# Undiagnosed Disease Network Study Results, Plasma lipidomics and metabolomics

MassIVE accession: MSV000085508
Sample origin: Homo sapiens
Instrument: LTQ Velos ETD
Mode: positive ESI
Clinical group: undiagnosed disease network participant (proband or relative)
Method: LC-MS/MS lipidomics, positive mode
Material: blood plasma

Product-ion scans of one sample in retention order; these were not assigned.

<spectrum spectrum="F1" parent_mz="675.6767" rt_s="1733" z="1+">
<peak_mz>305.234 306.247 307.282 369.319 370.375 601.576 615.523 657.620 658.753</peak_mz>
<int>78 100 45 38 9 2 3 12 3</int>
</spectrum>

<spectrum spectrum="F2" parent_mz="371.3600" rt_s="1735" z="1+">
<peak_mz>135.008 136.021 147.018 148.020 149.015 150.019 161.039 162.046 163.026 175.036 176.064 189.081 190.101 203.133 204.085 205.128 216.116 217.188 220.122 230.119 234.128 235.153 243.147 244.133 245.138 248.181 258.147 259.163 260.159 261.166 274.161 275.157 287.192 288.197 289.194 314.286</peak_mz>
<int>36 33 25 37 31 22 39 57 27 22 32 30 39 27 46 26 40 29 23 36 41 28 34 100 51 28 57 49 62 39 49 30 21 68 44 22</int>
</spectrum>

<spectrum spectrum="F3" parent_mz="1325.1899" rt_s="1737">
<peak_mz>408.701 446.479 525.480 533.311 673.563 674.766 817.873 923.812 973.558 1023.528 1070.614 1137.184 1194.729 1217.075 1235.740 1245.355 1251.213 1265.272 1268.334 1269.119 1270.894 1271.703 1280.793 1284.951 1294.835 1296.787 1307.245 1308.131</peak_mz>
<int>16 15 13 9 66 39 59 40 38 21 24 14 9 100 58 26 41 18 54 9 48 18 18 14 48 55 64 44</int>
</spectrum>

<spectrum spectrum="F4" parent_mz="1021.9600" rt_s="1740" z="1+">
<peak_mz>369.312 370.417 371.341 649.606 650.655 651.651 652.649 653.695 664.587 665.546 676.698 690.737 691.700 693.776 697.694 698.686 699.759 704.823 705.680 718.707 719.746 724.783 725.773 731.702 732.777 733.690 737.799 738.720 739.716 744.783 745.693 758.604 759.819 813.721 1003.940 1021.949</peak_mz>
<int>100 97 30 7 32 32 52 51 12 10 7 17 16 11 6 12 22 8 12 10 11 8 14 7 26 26 6 33 53 7 12 7 9 10 14 92</int>
</spectrum>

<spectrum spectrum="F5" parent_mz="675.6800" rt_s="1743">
<peak_mz>109.101 136.120 147.117 148.119 161.133 162.136 175.148 176.151 305.245 306.248 307.251 369.352 370.355 371.359 658.248</peak_mz>
<int>2 2 5 4 5 4 2 2 75 100 32 6 19 11 2</int>
</spectrum>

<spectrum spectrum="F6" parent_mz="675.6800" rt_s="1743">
<peak_mz>305.203 306.212 307.198 370.347 371.365 615.450 657.579</peak_mz>
<int>61 100 34 5 4 4 10</int>
</spectrum>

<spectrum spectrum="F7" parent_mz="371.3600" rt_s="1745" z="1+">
<peak_mz>135.107 136.080 147.032 148.068 149.067 150.114 161.100 162.078 163.087 176.092 189.121 190.114 191.171 204.126 205.154 216.149 220.177 230.205 231.203 233.229 234.227 235.220 243.199 244.200 245.184 257.251 258.206 259.231 260.211 261.242 273.256 274.237 275.267 287.235 288.257 289.272</peak_mz>
<int>40 37 34 36 38 28 37 68 38 31 27 38 26 44 27 41 23 24 30 29 51 37 39 100 55 23 53 65 55 51 24 36 36 24 52 53</int>
</spectrum>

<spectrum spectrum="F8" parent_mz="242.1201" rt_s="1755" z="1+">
<peak_mz>98.049 101.017 111.092 113.068 115.929 123.089 127.839 139.092 143.180 154.080 155.156 164.099 164.986 169.162 179.184 182.071 183.106 184.162 185.049 188.081 196.055 197.155 200.120 205.204 206.235 214.213 223.238 224.110 225.126</peak_mz>
<int>9 3 2 7 4 2 2 5 3 7 4 2 4 24 2 100 13 9 8 2 7 3 10 7 9 2 6 66 13</int>
</spectrum>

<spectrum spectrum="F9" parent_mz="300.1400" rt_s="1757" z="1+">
<peak_mz>112.981 113.977 117.086 121.051 121.942 123.075 123.830 133.095 150.083 152.145 156.133 169.105 198.102 215.139 226.158 239.029 240.099 254.265 258.283 264.260 282.244 283.200</peak_mz>
<int>5 12 5 7 3 3 6 6 11 6 2 7 6 10 4 9 12 4 21 11 34 100</int>
</spectrum>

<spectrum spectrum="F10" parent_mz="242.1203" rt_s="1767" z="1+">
<peak_mz>98.065 99.085 100.113 123.059 169.158 179.181 181.986 183.010 184.040 196.141 197.211 198.113 199.074 200.087 206.049 215.176 224.211 225.229</peak_mz>
<int>7 4 2 3 14 3 100 8 6 2 4 2 4 9 7 2 37 14</int>
</spectrum>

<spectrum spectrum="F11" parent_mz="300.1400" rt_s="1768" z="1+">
<peak_mz>97.120 112.028 137.023 138.092 139.102 164.015 167.849 186.205 200.077 210.194 211.197 213.185 215.166 223.166 239.975 242.272 245.154 254.139 254.779 264.066 282.267 283.253</peak_mz>
<int>3 27 9 4 12 7 4 13 3 8 4 5 17 21 10 12 18 26 5 13 27 100</int>
</spectrum>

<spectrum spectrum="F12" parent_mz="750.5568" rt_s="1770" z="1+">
<peak_mz>180.960 318.159 321.301 369.271 381.204 390.198 419.013 464.488 478.305 490.143 522.248 530.162 534.402 551.228 559.537 562.342 614.340 615.339 619.343 626.480 636.298 649.474 662.513 663.398 665.345 672.500 675.439 690.112 692.324 714.405 715.413 716.387 722.470 731.916 732.608 733.482</peak_mz>
<int>15 13 27 15 16 14 14 15 13 19 17 13 16 13 19 22 15 14 15 52 32 19 19 64 37 22 17 25 71 42 22 35 17 77 100 77</int>
</spectrum>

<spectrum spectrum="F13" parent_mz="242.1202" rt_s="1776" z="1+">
<peak_mz>98.046 110.059 116.112 127.099 128.101 129.095 137.845 142.143 163.200 168.123 169.025 170.033 171.177 181.970 182.967 184.200 195.204 196.222 197.136 198.149 200.233 206.122 207.213 210.080 211.145 212.182 214.909 224.179 225.220</peak_mz>
<int>5 6 5 6 7 3 7 3 3 4 22 5 7 100 24 5 3 5 2 6 12 9 8 3 2 5 2 62 20</int>
</spectrum>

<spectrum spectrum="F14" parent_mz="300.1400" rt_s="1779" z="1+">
<peak_mz>113.998 120.941 130.031 137.050 140.073 161.024 165.054 166.076 172.005 179.054 199.155 203.878 209.230 222.057 244.951 263.942 269.295 282.349 283.263</peak_mz>
<int>23 27 38 12 3 4 10 34 8 14 17 25 5 16 5 7 7 35 100</int>
</spectrum>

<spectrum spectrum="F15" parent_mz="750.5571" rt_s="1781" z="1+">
<peak_mz>319.211 321.212 424.209 438.207 479.456 518.449 528.808 547.216 575.523 614.130 615.264 618.282 620.392 626.538 658.586 661.469 662.521 663.476 664.849 665.522 672.590 676.451 687.855 690.490 691.440 692.430 693.173 706.375 707.515 714.372 715.581 718.466 731.835 732.614 733.617 742.049</peak_mz>
<int>17 23 19 16 24 16 15 17 16 17 36 29 37 18 22 16 26 55 29 52 29 36 16 33 25 73 24 17 24 26 32 25 45 100 57 38</int>
</spectrum>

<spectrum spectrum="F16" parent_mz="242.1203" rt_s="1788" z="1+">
<peak_mz>98.041 100.850 111.054 122.986 126.106 127.145 136.041 139.970 142.046 164.098 169.017 170.212 171.899 181.110 181.979 182.954 184.199 188.240 194.954 196.112 197.243 198.073 198.966 200.137 205.172 206.103 214.165 223.102 224.148 225.127</peak_mz>
<int>21 2 8 5 5 2 4 4 3 12 10 3 5 6 100 17 5 2 3 19 2 5 5 16 6 13 2 4 49 31</int>
</spectrum>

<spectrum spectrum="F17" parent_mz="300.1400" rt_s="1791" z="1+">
<peak_mz>107.089 123.992 136.980 142.115 162.024 171.109 174.139 179.093 198.011 205.017 220.020 228.024 236.971 241.051 242.202 245.116 254.242 256.021 257.864 265.094 269.090 282.145 283.137 283.843 288.264</peak_mz>
<int>15 23 33 19 17 5 7 40 46 27 28 14 6 12 17 17 41 15 7 19 16 43 100 28 8</int>
</spectrum>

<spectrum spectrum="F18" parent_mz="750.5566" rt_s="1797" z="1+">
<peak_mz>321.259 357.294 369.125 394.270 408.206 447.280 461.244 463.284 493.825 506.250 593.438 602.490 614.057 615.125 618.581 626.690 630.449 635.715 648.556 663.489 665.257 673.449 684.599 689.850 690.554 691.456 692.389 693.326 704.480 706.576 707.824 714.577 715.490 732.288 733.484 741.122</peak_mz>
<int>14 10 11 14 11 12 11 12 11 10 10 11 28 23 10 21 13 12 10 30 52 15 15 25 53 31 37 15 20 13 11 22 40 100 50 10</int>
</spectrum>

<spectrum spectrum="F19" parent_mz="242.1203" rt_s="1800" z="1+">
<peak_mz>81.091 98.133 100.102 122.000 126.926 140.099 143.012 151.099 153.007 156.170 169.036 182.030 183.080 184.008 196.007 198.105 199.788 207.061 210.113 213.910 224.120 225.117</peak_mz>
<int>2 14 3 3 2 3 2 2 3 5 13 100 8 4 9 4 20 2 5 8 25 28</int>
</spectrum>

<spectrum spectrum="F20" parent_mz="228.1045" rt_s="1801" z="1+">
<peak_mz>110.031 111.028 112.897 114.021 121.107 124.102 125.021 127.991 129.874 133.872 140.101 142.113 144.091 150.044 151.055 152.127 156.020 167.073 168.115 169.088 170.009 171.165 172.168 181.181 182.147 185.229 185.984 187.003 188.002 192.170 193.188 200.090 205.038 209.013 210.108 211.147</peak_mz>
<int>3 4 4 3 3 2 4 6 8 4 7 9 2 3 7 8 12 8 65 31 57 3 9 4 24 3 20 21 6 45 55 25 2 2 100 54</int>
</spectrum>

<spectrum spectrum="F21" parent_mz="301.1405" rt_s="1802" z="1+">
<peak_mz>82.893 95.050 113.131 123.111 132.934 137.096 140.990 155.006 171.144 191.139 197.253 199.159 206.756 239.136 240.256 243.224 245.178 259.129 269.284 283.305 284.107</peak_mz>
<int>20 17 9 31 11 14 14 12 41 40 15 25 15 14 83 22 100 27 15 88 22</int>
</spectrum>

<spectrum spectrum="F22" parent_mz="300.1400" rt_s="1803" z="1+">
<peak_mz>83.079 84.087 88.095 97.085 101.080 155.115 159.087 163.180 205.201 212.213 230.174 239.827 241.249 242.059 245.163 250.175 254.138 255.112 265.262 270.218 282.259 283.206</peak_mz>
<int>7 21 3 17 7 16 6 8 30 19 7 10 3 2 9 3 12 3 15 4 32 100</int>
</spectrum>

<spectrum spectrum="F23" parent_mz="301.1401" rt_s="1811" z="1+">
<peak_mz>102.929 109.032 129.101 153.173 156.116 163.071 205.110 210.841 213.092 227.152 245.188 255.314 259.119 267.092 273.216 283.168 284.053</peak_mz>
<int>23 16 14 32 20 15 68 13 45 18 100 46 9 25 45 83 58</int>
</spectrum>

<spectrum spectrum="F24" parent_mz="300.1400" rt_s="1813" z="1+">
<peak_mz>106.140 125.116 129.949 137.115 140.034 151.885 153.024 155.018 156.135 159.085 168.183 171.110 181.181 190.061 191.150 196.142 199.010 213.068 225.160 226.150 227.095 239.116 240.110 241.215 245.165 246.956 272.125 282.319 283.052 283.987</peak_mz>
<int>33 27 9 11 7 18 18 13 18 31 38 13 39 21 19 47 62 42 47 26 13 11 90 55 26 9 65 100 69 12</int>
</spectrum>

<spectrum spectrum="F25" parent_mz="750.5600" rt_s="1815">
<peak_mz>393.315 416.386 502.155 517.359 522.501 539.322 556.246 557.119 600.705 604.605 609.525 614.396 615.312 618.523 619.465 620.375 626.683 632.264 635.005 654.822 655.799 662.510 663.540 665.424 690.585 692.166 693.172 704.575 707.626 715.003 715.734 720.653 721.563 732.656 733.505 741.229</peak_mz>
<int>10 8 13 14 8 9 9 8 8 10 12 34 12 9 12 9 15 8 13 8 8 13 25 48 47 80 11 14 12 20 19 9 11 100 40 16</int>
</spectrum>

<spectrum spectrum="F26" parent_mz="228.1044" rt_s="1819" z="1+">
<peak_mz>95.106 97.083 98.051 100.065 107.132 110.084 111.129 112.048 114.139 122.057 124.068 127.100 129.941 134.127 135.144 140.084 152.178 154.143 163.103 164.885 168.001 169.200 170.063 171.081 183.016 186.138 186.937 187.968 192.071 193.132 199.197 210.172 211.152 224.188</peak_mz>
<int>6 3 6 8 3 4 3 15 3 2 6 5 6 7 6 19 9 12 4 3 42 18 73 4 5 31 50 24 59 15 2 100 54 6</int>
</spectrum>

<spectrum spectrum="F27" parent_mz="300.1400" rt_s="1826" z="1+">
<peak_mz>100.040 106.032 114.044 153.169 176.184 199.020 209.062 224.096 235.130 240.079 241.959 258.111 264.266 265.236 282.139 283.252</peak_mz>
<int>4 9 9 5 6 2 7 6 6 27 7 12 12 16 100 65</int>
</spectrum>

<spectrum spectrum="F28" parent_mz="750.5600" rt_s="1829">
<peak_mz>390.411 562.384 604.568 614.099 615.021 620.449 626.603 635.425 636.429 663.446 664.505 665.465 668.429 672.639 676.535 681.167 687.531 688.512 689.606 690.439 691.353 692.333 693.051 703.067 705.492 707.444 709.391 714.518 715.702 723.688 724.469 728.007 732.292 733.060 733.688 738.846</peak_mz>
<int>14 13 17 27 23 15 18 13 12 23 25 40 18 14 16 25 16 12 28 45 34 100 18 24 20 19 13 18 13 15 13 16 97 23 62 13</int>
</spectrum>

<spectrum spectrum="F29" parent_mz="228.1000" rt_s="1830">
<peak_mz>88.092 99.018 101.081 101.988 102.855 109.947 111.002 114.030 115.041 132.128 134.004 138.080 140.120 151.148 152.081 154.085 164.931 167.926 169.204 170.093 182.224 183.030 183.927 184.935 186.116 187.027 187.883 191.236 192.232 194.043 198.229 200.989 205.031 210.107 211.109 213.026</peak_mz>
<int>3 4 3 6 2 2 7 6 3 3 7 3 8 6 2 2 3 77 20 58 23 2 2 3 30 58 11 8 43 5 2 5 3 100 74 4</int>
</spectrum>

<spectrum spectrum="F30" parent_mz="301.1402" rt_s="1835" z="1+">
<peak_mz>101.071 115.121 123.115 127.103 132.990 155.073 158.987 171.205 184.204 188.965 197.110 209.105 211.124 213.001 219.160 223.079 226.939 240.222 241.182 244.111 245.084 258.015 273.343 283.103 284.229 301.145</peak_mz>
<int>3 3 1 4 2 3 1 7 1 1 3 2 2 7 3 2 2 6 6 2 17 1 4 6 2 100</int>
</spectrum>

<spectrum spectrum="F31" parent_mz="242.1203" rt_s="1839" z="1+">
<peak_mz>97.048 98.111 106.083 112.124 123.160 130.036 140.150 142.064 158.124 168.198 169.130 181.964 183.100 185.196 196.166 199.129 199.992 205.163 206.165 213.773 224.196 225.190</peak_mz>
<int>2 10 4 3 3 2 3 3 2 3 11 100 17 4 8 6 13 2 4 6 57 23</int>
</spectrum>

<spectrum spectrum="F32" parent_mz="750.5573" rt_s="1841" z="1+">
<peak_mz>186.023 364.340 369.308 403.284 415.191 477.401 520.410 532.504 613.898 615.263 620.499 626.554 636.197 649.884 657.656 662.453 663.430 665.087 676.464 678.440 690.466 691.872 692.627 693.401 694.494 698.198 702.657 704.534 705.790 706.719 707.340 712.422 715.591 716.532 732.452 733.392</peak_mz>
<int>13 11 15 12 15 20 17 14 36 12 12 27 12 13 11 17 45 41 12 15 49 41 19 14 13 18 17 29 28 12 14 20 32 14 100 49</int>
</spectrum>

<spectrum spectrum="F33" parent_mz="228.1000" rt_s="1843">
<peak_mz>74.044 102.090 107.858 110.120 117.124 123.939 126.151 127.122 133.905 142.103 149.954 150.989 152.094 155.116 158.148 165.064 168.067 169.048 169.985 170.996 175.054 182.096 184.112 185.142 186.071 187.077 188.027 190.100 192.133 193.232 199.254 200.182 210.216 211.111</peak_mz>
<int>6 3 3 3 7 4 5 3 5 6 4 3 5 13 5 3 76 21 39 5 11 27 8 7 23 60 5 3 28 25 6 5 100 86</int>
</spectrum>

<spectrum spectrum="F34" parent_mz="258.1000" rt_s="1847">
<peak_mz>97.049 98.005 107.028 113.090 129.022 130.127 135.096 136.014 136.983 147.020 158.016 167.025 169.962 171.134 178.029 180.031 181.211 183.051 184.089 193.122 197.032 197.954 198.988 200.189 209.230 212.270 213.048 215.048 216.118 217.886 222.992 227.199 237.198 239.207 240.127 241.170</peak_mz>
<int>2 4 3 3 3 3 4 3 3 4 7 2 4 4 3 4 4 6 8 5 3 9 7 4 3 11 13 3 15 9 9 2 6 7 100 98</int>
</spectrum>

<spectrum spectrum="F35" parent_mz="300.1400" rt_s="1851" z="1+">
<peak_mz>121.986 128.108 159.108 180.179 196.224 208.981 240.159 245.078 265.169 283.236 283.906</peak_mz>
<int>39 28 43 8 21 46 100 39 19 23 49</int>
</spectrum>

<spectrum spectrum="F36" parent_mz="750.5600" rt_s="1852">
<peak_mz>390.230 450.553 454.296 507.233 517.365 546.485 554.370 576.364 582.390 605.228 614.443 619.393 626.928 630.115 632.365 634.310 652.592 662.588 663.485 665.501 674.332 686.609 689.520 690.359 691.352 692.354 693.351 705.444 706.623 708.177 714.210 714.826 731.562 732.454 733.542 741.455</peak_mz>
<int>13 13 11 17 13 18 11 17 12 11 34 12 15 12 20 25 16 27 51 57 16 13 30 62 24 100 13 17 14 12 17 11 11 80 50 10</int>
</spectrum>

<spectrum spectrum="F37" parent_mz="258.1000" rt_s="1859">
<peak_mz>70.927 75.110 98.137 109.930 122.088 128.034 140.096 153.135 157.096 157.965 168.031 174.005 185.040 185.866 187.236 193.126 195.112 196.065 198.098 199.028 200.216 201.185 212.052 212.998 216.052 217.799 223.066 226.036 230.257 240.207 241.171 242.231</peak_mz>
<int>3 7 6 2 2 5 3 5 3 3 3 2 8 3 5 3 5 5 24 8 3 3 6 11 7 18 9 3 8 56 100 3</int>
</spectrum>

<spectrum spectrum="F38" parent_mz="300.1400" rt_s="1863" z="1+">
<peak_mz>95.072 109.013 113.055 114.096 123.102 124.043 152.150 164.112 168.103 189.153 235.834 240.131 241.098 253.813 259.218 282.192 283.243</peak_mz>
<int>7 5 5 16 7 6 21 16 2 5 5 28 14 9 3 100 47</int>
</spectrum>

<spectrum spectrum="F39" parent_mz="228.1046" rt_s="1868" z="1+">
<peak_mz>72.091 97.033 99.134 99.917 102.937 106.051 110.113 111.010 113.090 115.103 127.105 130.130 139.905 146.172 151.151 152.180 155.099 164.979 166.110 167.047 168.016 169.140 170.126 170.982 172.189 175.158 181.102 182.128 183.095 186.017 186.902 193.168 200.144 204.977 209.983 211.129</peak_mz>
<int>7 6 4 6 4 9 4 6 10 5 5 3 4 8 3 22 5 3 13 11 62 40 45 9 15 6 9 25 12 21 68 27 10 6 100 38</int>
</spectrum>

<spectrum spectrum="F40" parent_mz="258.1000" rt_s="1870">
<peak_mz>109.047 111.078 113.078 124.084 132.111 139.099 142.086 150.953 158.131 164.134 166.121 171.992 178.977 184.202 185.024 186.228 198.151 199.038 199.976 201.080 212.144 213.127 214.041 216.236 217.101 218.036 223.028 240.070 241.103</peak_mz>
<int>2 2 4 3 2 4 5 6 7 2 4 4 2 4 7 3 14 8 5 2 14 11 3 5 4 9 6 50 100</int>
</spectrum>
